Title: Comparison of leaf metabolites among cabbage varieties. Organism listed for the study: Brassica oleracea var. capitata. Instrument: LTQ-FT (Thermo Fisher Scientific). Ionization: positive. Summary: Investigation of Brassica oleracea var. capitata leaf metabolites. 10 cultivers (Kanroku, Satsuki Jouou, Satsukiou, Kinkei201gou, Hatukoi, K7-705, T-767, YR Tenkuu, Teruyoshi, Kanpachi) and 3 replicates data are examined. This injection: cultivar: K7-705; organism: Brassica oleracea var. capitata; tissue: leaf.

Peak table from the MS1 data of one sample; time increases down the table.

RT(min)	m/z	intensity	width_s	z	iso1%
39.95	850.525	1.4e4	36	-	-
39.95	235.185	1.1e4	46	-	-
39.95	610.211	9.5e3	54	-	-
39.95	710.472	9.3e3	20	-	-
39.98	380.040	1.9e4	38	-	-
39.98	609.238	1.4e4	8	-	-
39.98	711.513	7.7e3	10	-	-
40.02	696.468	1.1e4	20	-	-
40.05	327.271	1.3e4	12	-	-
40.05	1293.751	1.0e4	56	-	-
40.08	811.920	3.9e4	272	-	-
40.08	833.500	2.5e4	66	1	65
40.08	697.480	2.0e4	51	-	-
40.08	223.611	1.3e4	46	-	-
40.08	747.518	1.0e4	24	-	-
40.11	340.348	1.6e4	32	-	-
40.11	565.349	1.4e4	40	-	-
40.11	707.432	1.3e4	34	-	-
40.11	1104.705	1.3e4	127	-	-
40.11	1101.632	1.2e4	14	-	-
40.11	689.503	1.1e4	16	-	-
40.11	610.306	9.1e3	80	-	-
40.15	730.538	2.9e4	82	-	-
40.15	308.000	2.7e4	18	-	-
40.15	850.496	1.1e4	82	-	-
40.15	686.499	1.0e4	20	-	-
40.15	224.185	9.7e3	14	-	-
40.18	266.232	4.2e4	18	-	-
40.18	1132.739	3.5e4	212	-	-
40.18	376.305	3.3e4	8	-	-
40.18	698.484	1.1e4	12	-	-
40.22	716.523	2.1e4	16	-	-
40.22	1146.755	1.7e4	20	-	-
40.22	540.621	9.9e3	32	-	-
40.22	726.471	9.1e3	36	-	-
40.25	380.022	2.3e4	14	-	-
40.25	933.634	1.4e4	38	-	-
40.32	1147.757	9.7e3	12	-	-
40.35	315.093	1.4e4	17	-	-
40.35	332.279	1.1e4	16	-	-
40.38	266.232	4.4e4	16	-	-
40.41	299.148	4.8e4	9	-	-
40.41	1124.755	1.5e4	40	-	-
40.41	1101.771	1.0e4	48	-	-
40.44	678.680	2.0e4	14	3	92
40.44	415.188	1.7e4	14	-	-
40.44	741.434	1.4e4	13	-	-
40.44	709.454	1.2e4	14	-	-
40.47	460.269	5.4e4	16	1	28
40.47	846.360	5.2e4	10	1	57
40.47	474.249	4.9e4	10	-	-
40.47	499.280	3.8e4	14	-	-
40.47	453.167	3.4e4	16	-	-
40.47	1099.685	2.0e4	12	-	-
40.47	846.507	1.7e4	12	-	-
40.47	649.362	1.6e4	16	-	-
40.47	1140.717	1.6e4	18	-	-
40.47	1264.749	1.6e4	12	-	-
40.47	376.021	1.4e4	30	-	-
40.47	1023.549	1.4e4	14	-	-
40.47	810.340	1.3e4	12	-	-
40.47	296.609	1.2e4	12	-	-
40.47	859.533	1.2e4	27	-	-
40.47	376.052	1.2e4	20	-	-
40.47	198.185	1.2e4	39	-	-
40.47	532.307	1.1e4	21	-	-
40.50	851.399	4.9e4	10	1	50
40.50	376.305	4.4e4	14	-	-
40.50	432.216	4.1e4	12	1	28
40.50	516.296	4.0e4	12	-	-
40.50	1116.713	2.8e4	10	1	77
40.50	433.228	2.2e4	24	-	-
40.50	432.212	1.6e4	10	-	-
40.50	794.194	1.5e4	14	-	-
40.50	793.226	1.4e4	16	-	-
40.50	794.219	1.4e4	9	-	-
40.50	650.366	1.4e4	7	-	-
40.50	266.236	7.2e3	14	-	-
40.53	437.194	4.7e4	12	-	-
40.53	790.204	4.5e4	16	1	41
40.53	485.265	3.5e4	14	-	-
40.53	216.116	2.9e4	10	-	-
40.53	1023.419	2.2e4	14	1	68
40.53	500.283	2.0e4	12	-	-
40.53	790.278	1.4e4	10	-	-
40.56	515.322	4.1e4	9	-	-
40.56	867.334	1.3e4	11	-	-
40.59	497.311	3.4e4	11	-	-
40.59	532.348	3.4e4	9	-	-
40.59	249.206	2.1e4	39	-	-
40.59	1124.722	1.8e4	78	1	49
40.59	235.185	1.3e4	17	-	-
40.59	432.207	1.1e4	25	-	-
40.59	703.455	6.8e3	23	-	-
40.65	1495.726	1.9e4	261	-	-
40.65	389.112	1.1e4	27	-	-
40.68	338.345	2.9e4	70	-	-
40.68	308.000	2.2e4	27	-	-
40.68	1102.633	1.4e4	25	-	-
40.68	1104.707	1.3e4	44	-	-
40.71	266.232	4.1e4	34	-	-
40.71	376.021	1.4e4	8	-	-
40.74	224.185	1.4e4	44	-	-
40.74	378.018	1.0e4	17	-	-
40.77	685.467	1.5e4	38	-	-
40.77	810.938	1.1e4	84	-	-
40.81	702.472	1.1e4	10	-	-
40.84	249.206	1.8e4	8	-	-
40.84	338.348	1.5e4	48	-	-
40.84	738.507	1.1e4	8	-	-
40.84	379.047	7.6e3	20	-	-
40.84	1147.758	7.5e3	18	-	-
40.84	686.499	7.2e3	10	-	-
40.88	308.000	2.6e4	16	-	-
40.88	833.472	2.2e4	96	-	-
40.91	382.029	2.8e4	8	-	-
40.91	309.997	2.4e4	60	-	-
40.91	759.573	1.4e4	59	-	-
40.91	699.462	1.0e4	16	-	-
40.91	540.622	6.8e3	18	-	-
40.94	851.548	2.9e4	145	-	-
40.94	598.490	1.2e4	22	-	-
40.94	810.454	9.8e3	78	-	-
40.98	612.207	1.1e4	34	-	-
40.98	376.288	8.5e3	30	-	-
41.01	380.040	2.1e4	26	-	-
41.01	747.518	1.2e4	26	-	-
41.01	688.488	9.6e3	19	-	-
41.05	726.474	1.0e4	19	-	-
41.05	1102.777	9.4e3	19	-	-
41.08	552.354	1.0e4	23	-	-
41.08	707.433	9.6e3	68	-	-
41.12	308.000	3.0e4	20	-	-
41.12	541.281	2.7e4	42	-	-
41.12	480.157	1.7e4	55	-	-
41.12	1134.745	9.8e3	26	-	-
41.15	377.046	1.3e4	16	-	-
41.15	811.905	1.0e4	28	-	-
41.15	576.507	8.5e3	18	-	-
41.18	253.086	2.8e4	50	-	-
41.18	713.501	1.5e4	16	-	-
41.18	432.238	1.2e4	12	-	-
41.18	237.187	9.2e3	20	-	-
41.18	712.467	7.2e3	53	-	-
41.22	915.604	1.3e4	38	-	-
41.22	653.381	1.1e4	54	-	-
41.25	249.206	2.3e4	34	-	-
41.29	382.029	2.9e4	22	-	-
41.29	376.021	1.7e4	18	-	-
41.29	641.271	1.3e4	24	-	-
41.29	1295.774	9.7e3	14	-	-
41.29	1123.535	7.4e3	10	-	-
41.29	338.328	6.8e3	30	-	-
41.32	607.265	3.6e4	97	-	-
41.32	454.279	1.9e4	14	-	-
41.32	454.299	1.8e4	12	-	-
41.32	454.305	1.0e4	14	-	-
41.35	610.259	1.9e4	143	-	-
41.35	223.608	1.2e4	50	-	-
41.38	379.034	1.7e4	56	-	-
41.38	1219.780	1.2e4	32	-	-
41.42	381.035	4.1e4	102	-	-
41.42	345.282	1.3e4	67	-	-
41.42	224.186	1.2e4	32	-	-
41.42	703.454	8.4e3	24	-	-
41.42	612.289	8.0e3	20	-	-
41.42	710.451	7.8e3	59	-	-
41.45	382.029	3.0e4	10	-	-
41.45	308.000	2.4e4	27	-	-
41.45	608.268	1.4e4	52	-	-
41.45	704.491	7.0e3	16	-	-
41.48	1124.722	1.9e4	134	-	-
41.48	696.468	1.2e4	76	-	-
41.48	359.261	8.8e3	14	-	-
41.48	340.349	7.8e3	14	-	-
41.52	463.130	2.0e4	65	-	-
41.52	709.496	1.5e4	22	-	-
41.55	1495.719	1.6e4	36	-	-
41.55	711.483	1.6e4	46	-	-
41.55	834.503	1.4e4	81	-	-
41.55	850.499	1.2e4	46	-	-
41.55	850.525	9.6e3	24	-	-
41.55	377.048	9.4e3	16	-	-
41.55	713.529	8.5e3	34	-	-
41.59	818.915	2.0e4	127	-	-
41.59	685.466	1.3e4	22	-	-
41.59	379.044	1.3e4	26	-	-
41.59	686.498	8.4e3	32	-	-
41.62	709.467	1.5e4	52	-	-
41.62	324.207	9.9e3	34	-	-
41.65	266.232	3.7e4	18	-	-
41.65	714.515	3.4e4	164	-	-
41.65	1319.770	1.3e4	20	-	-
41.65	738.507	1.3e4	79	-	-
41.65	540.594	1.1e4	113	-	-
41.69	608.267	1.5e4	18	-	-
41.69	711.525	9.7e3	44	-	-
41.69	810.956	7.9e3	18	-	-
41.72	358.368	3.7e4	8	-	-
41.72	610.210	9.7e3	22	-	-
41.76	612.208	1.4e4	23	-	-
41.76	702.475	1.2e4	183	-	-
41.79	339.345	5.0e4	28	-	-
41.79	932.632	3.8e4	148	1	56
41.79	810.938	1.1e4	22	-	-
41.79	852.547	1.0e4	20	-	-
41.79	802.559	8.1e3	26	-	-
41.79	1125.605	7.7e3	16	-	-
41.82	309.997	2.0e4	22	-	-
41.82	496.323	1.6e4	12	-	-
41.82	496.353	1.6e4	12	-	-
41.82	704.511	1.3e4	14	-	-
41.82	726.327	1.3e4	48	-	-
41.86	469.354	4.3e4	95	-	-
41.86	915.604	1.4e4	69	-	-
41.86	713.494	1.4e4	20	-	-
41.86	341.251	1.1e4	48	-	-
41.89	266.232	4.5e4	16	-	-
41.89	810.399	4.3e4	83	-	-
41.89	574.491	3.4e4	236	-	-
41.89	382.029	3.3e4	24	-	-
41.89	308.000	2.8e4	20	-	-
41.89	1123.717	2.6e4	242	-	-
41.89	1119.767	1.5e4	71	-	-
41.89	376.021	1.4e4	40	-	-
41.89	609.238	1.3e4	79	-	-
41.89	1219.781	1.2e4	22	-	-
41.89	592.502	1.2e4	34	-	-
41.89	610.306	9.3e3	144	-	-
41.92	380.040	2.5e4	34	-	-
41.92	747.518	1.6e4	109	-	-
41.92	541.615	1.2e4	32	-	-
41.92	810.454	8.2e3	30	-	-
41.95	609.269	3.2e4	45	-	-
41.95	380.028	2.4e4	12	-	-
41.95	833.500	2.1e4	28	-	-
41.95	704.490	9.3e3	63	-	-
41.99	253.086	2.3e4	42	-	-
41.99	249.206	1.9e4	18	-	-
41.99	687.466	1.7e4	48	-	-
41.99	836.539	1.5e4	12	-	-
41.99	725.511	1.4e4	28	-	-
41.99	598.491	1.2e4	50	-	-
41.99	834.476	1.1e4	115	-	-
41.99	725.439	1.0e4	38	-	-
42.02	223.600	8.4e3	28	-	-
42.02	540.927	8.1e3	82	-	-
42.02	713.529	8.0e3	26	-	-
42.05	707.449	1.0e4	8	-	-
42.09	701.439	1.1e4	36	-	-
42.09	223.603	1.1e4	12	-	-
42.12	378.018	1.5e4	20	-	-
42.12	235.174	1.3e4	56	-	-
42.12	601.519	1.1e4	46	-	-
42.12	1294.758	8.9e3	31	-	-
42.12	710.450	8.5e3	44	-	-
42.16	266.232	3.3e4	8	-	-
42.16	835.521	2.1e4	24	-	-
42.16	1101.632	1.7e4	89	-	-
42.16	710.470	9.1e3	28	-	-
42.16	579.366	7.4e3	27	-	-
42.19	308.000	3.1e4	26	-	-
42.19	555.175	1.3e4	16	-	-
42.19	1120.660	8.2e3	20	-	-
42.22	495.114	2.3e4	63	-	-
42.22	736.492	1.2e4	85	-	-
42.22	762.527	9.9e3	24	-	-
42.22	1139.574	8.4e3	27	-	-
42.26	617.381	2.2e4	49	-	-
42.26	731.542	1.8e4	75	-	-
42.26	540.599	1.3e4	117	-	-
42.29	253.086	1.9e4	18	-	-
42.29	267.236	8.9e3	8	-	-
42.33	541.281	3.2e4	89	-	-
42.33	686.470	7.2e3	22	-	-
42.36	480.308	5.2e4	14	-	-
42.36	779.542	2.9e4	95	-	-
42.36	758.570	2.0e4	175	-	-
42.36	327.271	1.5e4	10	-	-
42.36	703.456	9.8e3	45	-	-
42.36	702.536	7.5e3	33	-	-
42.36	833.541	7.0e3	22	-	-
42.39	382.029	2.7e4	27	-	-
42.43	583.415	5.2e4	16	1	40
42.43	714.442	2.6e4	12	-	-
42.43	540.622	1.0e4	16	-	-
42.43	726.472	8.9e3	131	-	-
42.46	309.997	2.4e4	37	-	-
42.46	836.539	1.1e4	28	-	-
42.46	711.512	9.9e3	56	-	-
42.46	653.381	9.8e3	35	-	-
42.46	810.957	8.0e3	50	-	-
42.50	266.232	4.1e4	20	-	-
42.50	672.468	1.5e4	165	-	-
42.50	704.510	1.3e4	20	-	-
42.53	759.573	1.5e4	16	-	-
42.53	376.021	1.3e4	22	-	-
42.53	1125.610	1.2e4	37	-	-
42.53	198.185	1.2e4	39	-	-
42.53	1147.756	1.1e4	37	-	-
42.56	545.944	1.5e4	37	-	-
42.56	702.523	7.7e3	20	-	-
42.60	309.997	2.3e4	43	-	-
42.60	601.519	1.8e4	41	-	-
42.60	712.467	1.0e4	57	-	-
42.60	341.251	1.0e4	51	-	-
42.60	731.451	9.6e3	37	-	-
42.63	778.539	5.2e4	101	-	-
42.63	253.086	1.8e4	16	-	-
42.63	1120.644	8.8e3	14	-	-
42.67	308.000	2.8e4	18	-	-
42.67	591.498	2.7e4	154	-	-
42.67	327.271	2.1e4	33	-	-
42.67	376.051	9.4e3	35	-	-
42.67	540.930	8.3e3	33	-	-
42.67	850.526	7.3e3	20	-	-
42.70	600.506	1.3e4	28	-	-
42.70	758.497	7.4e3	27	-	-
42.70	717.527	7.3e3	14	-	-
42.73	621.271	5.2e4	77	-	-
42.73	699.496	3.9e4	357	-	-
42.73	541.281	2.9e4	12	-	-
42.73	1124.756	1.1e4	83	-	-
42.73	673.480	1.1e4	45	-	-
42.73	595.472	1.1e4	26	-	-
42.73	735.482	1.1e4	77	-	-
42.73	1119.797	9.2e3	18	-	-
42.73	342.732	7.3e3	16	-	-
42.77	671.464	4.0e4	325	-	-
42.77	555.175	1.1e4	16	-	-
42.77	686.499	1.0e4	43	-	-
42.80	253.086	2.2e4	12	-	-
42.80	694.452	2.1e4	72	-	-
42.80	686.455	1.2e4	33	-	-
42.80	1294.760	1.0e4	22	-	-
42.80	710.470	8.7e3	20	-	-
42.80	687.524	8.1e3	30	-	-
42.83	266.232	3.8e4	45	-	-
42.83	376.021	1.5e4	8	-	-
42.87	377.047	1.3e4	55	-	-
42.90	612.209	1.1e4	32	-	-
42.90	713.530	1.0e4	40	-	-
42.94	522.355	5.0e4	20	1	25
42.94	573.487	4.9e4	568	-	-
42.94	778.499	9.3e3	51	-	-
42.94	778.523	9.2e3	16	-	-
42.94	1118.580	8.6e3	45	-	-
42.94	610.211	8.5e3	28	-	-
42.97	378.048	8.3e3	24	-	-
43.00	308.000	2.8e4	16	-	-
43.00	551.853	2.3e4	123	-	-
43.00	622.274	2.2e4	63	-	-
43.00	378.019	1.4e4	16	-	-
43.00	686.499	7.3e3	28	-	-
43.00	579.269	7.1e3	22	-	-
43.04	236.182	2.3e4	14	-	-
43.04	696.469	1.8e4	26	-	-
43.04	746.470	1.2e4	18	-	-
43.04	1101.617	1.1e4	12	-	-
43.04	1120.657	7.8e3	38	-	-
43.07	685.452	3.1e4	421	-	-
43.07	391.284	1.1e4	44	-	-
43.07	546.278	7.5e3	28	-	-
43.10	745.502	2.7e4	145	-	-
43.10	541.615	1.2e4	52	-	-
43.10	609.315	8.6e3	40	-	-
43.10	710.500	8.2e3	20	-	-
43.10	725.441	7.3e3	10	-	-
43.14	703.510	3.7e4	332	-	-
43.14	327.271	1.6e4	38	-	-
43.14	714.503	1.1e4	32	-	-
43.17	1101.768	1.3e4	28	-	-
43.17	717.525	1.2e4	12	-	-
43.17	592.501	1.2e4	22	-	-
43.17	810.454	1.0e4	65	-	-
43.17	704.489	7.9e3	12	-	-
43.20	1102.638	1.0e4	24	-	-
43.24	249.206	1.5e4	18	-	-
43.24	339.345	1.3e4	46	-	-
43.24	223.607	9.9e3	14	-	-
43.24	540.957	9.2e3	22	-	-
43.24	778.500	9.1e3	12	-	-
43.27	537.149	1.2e4	66	-	-
43.27	342.733	9.5e3	16	-	-
43.31	309.998	2.2e4	14	-	-
43.31	685.466	1.5e4	63	-	-
43.31	641.270	1.5e4	38	-	-
43.31	640.287	1.2e4	73	-	-
43.31	545.944	1.2e4	40	-	-
43.31	1319.769	1.0e4	122	-	-
43.31	726.524	9.7e3	32	-	-
43.31	236.177	9.0e3	77	-	-
43.34	1146.754	2.0e4	14	-	-
43.34	712.488	1.5e4	30	-	-
43.34	236.180	1.5e4	70	-	-
43.34	1102.617	1.3e4	34	-	-
43.37	703.455	9.5e3	32	-	-
43.37	376.051	7.9e3	12	-	-
43.41	382.029	3.0e4	55	-	-
43.41	540.603	1.4e4	10	-	-
